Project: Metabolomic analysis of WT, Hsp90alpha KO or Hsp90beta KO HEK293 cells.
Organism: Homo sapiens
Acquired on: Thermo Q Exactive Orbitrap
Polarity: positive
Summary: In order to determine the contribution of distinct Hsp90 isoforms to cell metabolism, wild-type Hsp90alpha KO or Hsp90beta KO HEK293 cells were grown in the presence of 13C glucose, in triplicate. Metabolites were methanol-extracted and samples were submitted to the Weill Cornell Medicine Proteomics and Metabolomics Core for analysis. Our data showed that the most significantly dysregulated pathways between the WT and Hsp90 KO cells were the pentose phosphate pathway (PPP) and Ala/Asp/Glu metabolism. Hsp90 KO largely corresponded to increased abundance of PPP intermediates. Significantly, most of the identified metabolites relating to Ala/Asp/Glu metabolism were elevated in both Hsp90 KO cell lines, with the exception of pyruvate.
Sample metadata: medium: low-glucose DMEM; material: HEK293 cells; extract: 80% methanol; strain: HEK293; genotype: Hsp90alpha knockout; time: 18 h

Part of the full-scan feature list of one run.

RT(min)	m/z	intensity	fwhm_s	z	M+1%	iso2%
0.12	181.014	4.4e4	52	-	-	-
0.83	170.129	4.6e4	44	-	-	-
1.34	104.107	3.1e4	32	-	-	-
1.52	196.865	4.8e4	69	-	-	-
1.56	198.862	5.2e4	64	-	-	-
1.56	223.884	3.1e4	37	-	-	-
1.59	292.035	4.4e4	92	-	-	-
1.61	128.953	7.2e4	64	-	-	-
1.61	165.925	4.9e4	41	-	-	-
1.61	198.010	4.2e4	70	-	-	-
1.61	214.942	2.9e4	68	-	-	-
1.72	684.201	8.0e4	15	1	58	60
1.72	638.336	4.0e4	9	-	-	-
1.74	103.075	1.1e5	5	-	-	-
1.74	610.183	1.0e5	14	1	60	38
1.74	688.446	9.4e4	14	1	42	-
1.74	674.430	7.7e4	11	-	-	-
1.74	536.165	7.5e4	15	1	50	-
1.74	101.095	6.5e4	6	-	-	-
1.74	840.566	4.6e4	14	-	-	-
1.74	716.477	4.1e4	9	-	-	-
1.74	672.451	3.6e4	7	-	-	-
1.74	794.604	3.5e4	10	-	-	-
1.74	654.331	3.4e4	12	-	-	-
1.74	832.582	2.9e4	9	-	-	-
1.76	644.420	2.6e5	12	1	35	-
1.76	784.584	1.1e5	12	-	-	-
1.76	570.383	6.6e4	12	-	-	-
1.76	88.695	5.6e4	5	-	-	-
1.76	809.586	5.5e4	11	1	79	-
1.76	88.320	3.2e4	11	-	-	-
1.76	707.538	3.1e4	12	-	-	-
1.78	708.488	3.2e5	11	1	37	13
1.78	572.363	3.2e5	11	1	31	-
1.78	630.405	2.4e5	14	1	38	-
1.78	614.410	1.5e5	11	1	33	-
1.78	782.567	1.4e5	12	1	53	-
1.78	746.567	9.4e4	14	1	46	-
1.78	702.462	9.3e4	10	-	-	-
1.78	758.220	7.6e4	15	-	-	-
1.78	756.551	7.1e4	11	1	49	-
1.78	744.551	6.3e4	15	-	-	-
1.78	724.525	4.9e4	9	-	-	-
1.78	766.536	4.7e4	10	1	31	-
1.78	772.583	4.5e4	9	-	-	-
1.78	399.314	3.7e4	7	-	-	-
1.80	758.568	3.9e5	12	1	51	-
1.80	454.300	3.6e5	12	1	23	-
1.80	472.347	3.1e5	14	1	22	-
1.80	786.599	3.0e5	12	1	48	22
1.80	752.514	1.8e5	14	1	46	-
1.80	512.342	1.6e5	15	1	31	-
1.80	305.171	1.4e5	279	-	-	-
1.80	658.436	1.4e5	12	1	34	-
1.80	616.389	8.4e4	12	-	-	-
1.80	796.541	7.3e4	12	1	69	-
1.80	704.522	7.2e4	15	1	58	-
1.80	780.552	7.1e4	10	1	47	-
1.80	746.603	7.0e4	11	-	-	-
1.80	558.348	6.3e4	11	-	-	-
1.80	759.221	6.0e4	14	1	78	-
1.80	224.542	5.4e4	10	-	-	-
1.80	225.047	5.3e4	12	-	-	-
1.80	806.566	4.4e4	10	1	64	-
1.80	754.532	4.4e4	9	-	-	-
1.80	383.278	3.5e4	16	-	-	-
1.80	688.607	3.5e4	11	-	-	-
1.80	744.587	3.3e4	11	-	-	-
1.80	451.313	3.2e4	7	-	-	-
1.80	116.117	3.1e4	10	-	-	-
1.82	310.258	3.3e5	16	1	21	-
1.82	414.305	2.4e5	12	1	17	-
1.82	514.321	2.1e5	12	1	33	-
1.82	88.570	1.9e5	18	-	-	-
1.82	359.239	1.7e5	15	1	11	-
1.82	730.537	1.5e5	11	1	44	-
1.82	473.264	1.1e5	14	1	40	-
1.82	808.583	1.1e5	12	-	-	-
1.82	395.310	1.0e5	9	-	-	-
1.82	453.167	7.5e4	13	-	-	-
1.82	281.138	7.0e4	20	-	-	-
1.82	375.214	6.9e4	10	-	-	-
1.82	452.321	6.9e4	12	-	-	-
1.82	88.695	5.3e4	6	-	-	-
1.82	353.286	5.0e4	15	-	-	-
1.82	88.820	4.4e4	15	-	-	-
1.82	785.585	4.3e4	12	-	-	-
1.82	117.090	4.1e4	6	-	-	-
1.82	427.305	3.8e4	9	-	-	-
1.82	768.586	3.8e4	6	-	-	-
1.82	410.275	3.8e4	7	-	-	-
1.82	750.541	3.4e4	14	-	-	-
1.82	460.268	3.4e4	9	-	-	-
1.84	396.258	4.0e5	14	1	18	-
1.84	437.193	3.1e5	15	1	29	-
1.84	103.075	2.6e5	11	-	-	-
1.84	175.133	2.0e5	16	-	-	-
1.84	398.311	1.8e5	15	-	-	-
1.84	337.258	1.1e5	15	1	24	-
1.84	165.091	8.6e4	18	-	-	-
